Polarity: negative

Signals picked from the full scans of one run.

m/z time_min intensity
164.839 9.67 1.8e1
217.865 9.67 5.6e0
206.828 9.67 4.1e0
138.865 9.68 6.1e0
145.931 9.69 1.3e1
112.985 9.69 7.5e0
195.809 9.70 5.3e1
172.830 9.70 4.6e1
161.859 9.70 1.8e1
117.929 9.72 2.0e1
146.940 9.72 1.0e1
157.864 9.72 8.1e0
100.929 9.73 1.9e1
309.173 9.74 5.1e0
262.861 9.74 4.6e0
180.866 9.75 9.1e0
125.934 9.75 5.1e0
102.950 9.76 2.0e1
162.836 9.77 4.5e1
164.838 9.77 1.4e1
197.809 9.78 5.6e1
159.870 9.78 1.6e1
173.864 9.78 8.1e0
114.935 9.78 1.0e1
146.931 9.78 8.9e0
179.840 9.78 7.1e0
118.929 9.80 1.1e1
153.871 9.80 8.1e0
170.830 9.81 4.3e1
316.721 9.81 8.1e0
199.807 9.82 3.2e1
174.824 9.82 2.2e1
134.894 9.82 1.5e1
162.983 9.82 1.2e1
123.903 9.83 8.1e0
183.015 9.83 1.1e1
143.867 9.83 1.1e1
100.925 9.84 1.8e1
218.873 9.85 5.1e0
287.778 9.86 5.1e0
199.801 9.87 2.8e1
161.863 9.87 2.0e1
134.987 9.87 7.1e0
168.837 9.88 3.0e1
118.934 9.88 4.1e0
117.931 9.89 1.4e1
207.829 9.89 9.1e0
127.869 9.90 2.8e1
141.870 9.90 1.6e1
146.937 9.90 1.2e1
201.800 9.91 8.1e0
168.988 9.91 7.1e0
208.849 9.91 5.1e0
159.870 9.92 1.5e1
157.866 9.92 6.1e0
173.867 9.92 6.1e0
316.728 9.93 1.2e1
155.863 9.93 4.1e0
134.896 9.94 1.3e1
112.985 9.94 1.0e1
134.887 9.95 2.1e1
134.992 9.96 6.6e0
174.874 9.97 7.1e0
218.866 9.97 4.1e0
195.811 9.98 5.2e1
168.834 9.98 3.4e1
102.946 9.98 2.3e1
117.926 9.98 2.0e1
114.935 9.98 9.1e0
389.779 9.98 4.1e0
199.804 9.99 4.4e1
143.868 9.99 1.2e1
199.851 9.99 8.7e0
183.009 10.00 1.7e1
100.929 10.00 1.8e1
158.844 10.00 6.1e0
136.871 10.01 8.2e0
405.260 10.02 7.8e0
180.861 10.03 1.4e1
126.879 10.03 7.1e0
170.832 10.05 5.0e1
176.827 10.05 1.3e1
485.274 10.05 9.1e0
174.826 10.05 2.4e1
128.928 10.05 6.1e0
187.978 10.05 4.1e0
328.759 10.05 4.1e0
115.919 10.06 3.7e1
206.824 10.06 7.8e0
442.173 10.06 6.1e0
170.835 10.07 4.4e1
114.940 10.07 7.8e0
117.932 10.08 1.7e1
314.725 10.08 9.1e0
114.924 10.08 6.1e0
145.930 10.09 6.1e0
207.827 10.10 5.1e0
195.809 10.10 4.8e1
127.872 10.10 2.6e1
179.845 10.11 9.1e0
189.858 10.11 4.1e0
118.986 10.12 7.0e0
339.187 10.13 7.3e0
138.867 10.14 1.0e1
135.898 10.16 7.1e0
134.891 10.16 1.8e1
183.010 10.19 1.5e1
195.807 10.20 4.9e1
167.871 10.21 4.7e0
161.866 10.22 1.7e1
153.872 10.22 7.1e0
207.823 10.22 4.1e0
160.841 10.23 5.7e1
101.933 10.24 7.1e0
118.935 10.24 6.6e0
157.857 10.24 6.1e0
200.850 10.24 6.1e0
249.147 10.25 1.6e1
675.360 10.25 1.0e1
147.893 10.25 5.1e0
205.843 10.26 4.6e0
168.837 10.27 4.4e1
210.829 10.27 7.1e0
199.805 10.27 3.9e1
229.016 10.27 5.1e0
170.835 10.28 4.6e1
117.929 10.28 2.5e1
174.829 10.28 1.7e1
118.989 10.28 7.1e0
143.865 10.29 9.9e0
174.825 10.30 2.0e1
101.937 10.30 6.1e0
135.893 10.30 5.1e0
675.371 10.31 1.4e1
112.981 10.31 1.1e1
134.986 10.32 9.1e0
160.844 10.32 4.9e1
100.932 10.32 1.6e1
151.878 10.33 1.0e1
206.975 10.33 8.9e0
118.993 10.33 8.1e0
200.860 10.33 5.1e0
198.811 10.33 4.1e0
168.840 10.34 3.7e1
186.856 10.34 1.2e1
201.809 10.34 9.1e0
157.864 10.34 4.1e0
318.738 10.35 8.1e0
159.870 10.36 1.1e1
182.856 10.36 1.1e1
405.267 10.36 1.0e1
182.861 10.38 7.1e0
164.837 10.38 2.2e1
168.836 10.39 3.9e1
146.943 10.39 8.1e0
125.875 10.40 3.3e1
127.872 10.40 2.7e1
118.995 10.40 7.1e0
150.907 10.40 5.1e0
125.873 10.41 4.8e1
134.982 10.41 7.1e0
120.900 10.43 5.8e0
199.805 10.44 3.6e1
162.984 10.44 6.1e0
118.988 10.44 5.9e0
135.897 10.44 4.1e0
173.828 10.45 4.1e0
179.838 10.46 1.2e1
206.975 10.46 8.1e0
140.868 10.46 5.1e0
138.870 10.48 8.1e0
162.984 10.49 6.1e0
174.827 10.49 2.0e1
102.947 10.49 1.9e1
168.839 10.50 3.0e1
201.808 10.50 1.2e1
143.864 10.50 1.2e1
153.874 10.50 8.9e0
164.831 10.51 1.5e1
135.903 10.51 8.1e0
178.831 10.51 6.1e0
174.834 10.52 2.0e1
141.867 10.53 1.4e1
118.926 10.53 7.1e0
208.825 10.53 6.4e0
176.851 10.53 6.2e0
114.938 10.54 7.7e0
205.833 10.54 4.1e0
172.830 10.55 4.7e1
102.944 10.55 1.2e1
122.892 10.55 8.0e0
118.992 10.55 7.1e0
117.928 10.56 2.5e1
162.980 10.56 1.1e1
134.987 10.56 1.0e1
138.870 10.57 1.1e1
182.873 10.57 7.1e0
146.933 10.58 1.2e1
127.871 10.59 2.7e1
206.970 10.59 1.3e1
180.864 10.59 1.1e1
174.876 10.60 6.8e0
183.013 10.60 1.6e1
418.968 10.60 1.4e1
170.834 10.62 5.1e1
125.873 10.62 3.8e1
199.804 10.63 4.1e1
115.917 10.63 3.3e1
113.925 10.63 4.1e0
118.925 10.64 1.1e1
162.838 10.65 5.5e1
102.948 10.65 1.7e1
159.872 10.65 1.5e1
122.893 10.66 1.0e1
177.849 10.67 1.4e1
178.974 10.67 8.8e0
101.939 10.68 6.7e0
172.833 10.69 4.5e1
199.803 10.69 3.7e1
164.841 10.69 2.0e1
157.860 10.69 8.9e0
100.930 10.72 2.2e1
183.017 10.74 1.2e1
318.722 10.74 9.5e0
122.896 10.75 5.1e0
120.899 10.75 4.1e0
297.730 10.76 8.1e0
114.933 10.77 1.3e1
151.880 10.77 9.1e0
207.834 10.77 7.1e0
157.868 10.77 6.1e0
153.867 10.79 8.1e0
134.895 10.80 2.8e1
140.877 10.80 4.6e0
115.920 10.81 4.7e1
199.804 10.81 4.3e1
129.874 10.82 8.1e0
672.026 10.82 5.1e0
206.973 10.82 8.1e0
134.984 10.82 6.6e0
122.892 10.84 7.1e0
146.941 10.85 7.1e0
311.160 10.85 5.1e0
161.871 10.86 1.3e1
183.013 10.87 1.0e1
153.869 10.87 9.1e0
158.843 10.87 6.6e0
179.835 10.87 5.1e0
127.870 10.88 2.7e1
141.865 10.88 1.6e1
114.936 10.88 1.0e1
162.841 10.89 5.1e1
161.863 10.89 1.4e1
176.825 10.89 1.1e1
134.988 10.89 1.0e1
118.921 10.89 8.7e0
339.196 10.90 7.1e0
174.830 10.91 2.6e1
159.863 10.91 1.2e1
195.813 10.92 5.9e1
168.836 10.92 3.6e1
117.927 10.92 2.5e1
172.833 10.93 4.7e1
122.894 10.93 1.0e1
162.976 10.93 9.1e0
265.150 10.93 1.8e1
164.836 10.94 1.7e1
124.890 10.94 5.1e0
136.871 10.95 1.0e1
136.894 10.97 9.1e0
485.280 10.97 9.1e0
134.986 10.97 9.1e0
316.730 10.98 8.1e0
137.008 10.98 3.7e1
405.275 10.98 1.2e1
161.850 11.00 9.1e0
164.841 11.01 2.0e1
179.836 11.01 8.1e0
180.869 11.02 1.0e1
199.802 11.03 3.9e1
100.931 11.03 1.9e1
135.888 11.03 5.1e0
187.975 11.03 5.1e0
457.796 11.03 4.1e0
172.827 11.04 3.9e1
127.871 11.04 2.5e1
103.918 11.04 5.1e0
418.975 11.04 4.1e0
164.837 11.06 1.7e1
159.864 11.06 8.1e0
172.830 11.07 5.0e1
176.826 11.07 1.4e1
206.970 11.07 1.3e1
118.991 11.07 9.9e0
178.983 11.07 9.1e0
177.842 11.08 7.1e0
184.855 11.08 5.1e0
162.838 11.09 5.2e1
155.870 11.09 5.1e0
145.932 11.10 8.3e0
118.901 11.10 7.1e0
174.830 11.11 2.5e1
205.839 11.12 5.1e0
157.864 11.14 7.8e0
200.855 11.14 5.1e0
171.901 11.14 4.1e0
125.873 11.15 3.9e1
100.935 11.15 1.5e1
265.149 11.15 1.5e1
163.861 11.16 1.4e1
101.936 11.16 7.2e0
188.886 11.16 4.1e0
120.896 11.17 5.1e0
199.803 11.18 3.9e1
102.946 11.19 1.7e1
176.830 11.19 1.2e1
159.869 11.19 1.1e1
209.840 11.19 4.1e0
143.859 11.20 7.1e0
485.272 11.20 1.4e1
173.829 11.21 5.1e0
127.868 11.22 2.6e1
161.868 11.22 1.4e1
173.869 11.22 8.1e0
170.830 11.23 5.9e1
158.846 11.23 7.6e0
199.805 11.24 4.3e1
144.908 11.24 4.1e0
182.864 11.25 9.3e0
163.851 11.25 9.1e0
103.922 11.25 8.1e0
159.866 11.25 7.4e0
122.896 11.25 4.1e0
178.983 11.26 6.7e0
140.876 11.27 4.1e0
297.154 11.28 1.8e1
153.870 11.28 9.4e0
486.304 11.28 8.7e0
118.929 11.30 8.1e0
161.863 11.31 1.9e1
135.898 11.31 7.2e0
112.986 11.31 6.1e0
117.927 11.32 2.3e1
162.982 11.32 8.1e0
193.817 11.32 4.1e0
183.012 11.33 1.3e1
172.833 11.34 4.5e1
199.802 11.34 3.8e1
100.930 11.34 2.3e1
265.149 11.35 5.6e1
127.869 11.35 2.2e1
118.992 11.35 7.0e0
134.895 11.36 3.1e1
208.817 11.36 7.4e0
170.835 11.36 5.8e1
207.835 11.36 6.1e0
174.827 11.38 2.9e1
146.931 11.39 8.8e0
297.157 11.40 1.9e1
164.836 11.41 2.8e1
186.847 11.41 4.1e0
136.871 11.42 1.2e1
103.921 11.42 1.0e1
136.892 11.43 9.8e0
126.879 11.43 7.1e0
318.732 11.44 8.1e0
134.891 11.45 2.7e1
117.929 11.45 2.3e1
112.981 11.45 1.0e1
100.929 11.46 2.1e1
178.871 11.46 8.1e0
159.866 11.47 1.4e1
486.290 11.47 7.1e0
208.826 11.48 1.0e1
103.918 11.50 5.6e0
162.841 11.51 5.6e1
157.867 11.51 5.1e0
233.149 11.51 5.1e0
168.835 11.53 5.2e1
206.968 11.53 1.2e1
193.812 11.53 7.1e0
174.827 11.54 3.2e1
127.870 11.54 2.3e1
141.868 11.54 1.3e1
179.846 11.54 7.9e0
173.865 11.54 5.1e0
122.896 11.56 9.1e0
129.865 11.56 5.1e0
172.829 11.57 5.4e1
164.841 11.57 1.6e1
183.018 11.58 1.1e1
100.930 11.58 2.5e1
101.933 11.58 8.1e0
201.799 11.59 8.1e0
136.899 11.61 1.2e1
297.151 11.63 2.2e1
177.843 11.64 9.1e0
122.890 11.64 8.0e0
100.934 11.64 2.1e1
178.976 11.66 1.1e1
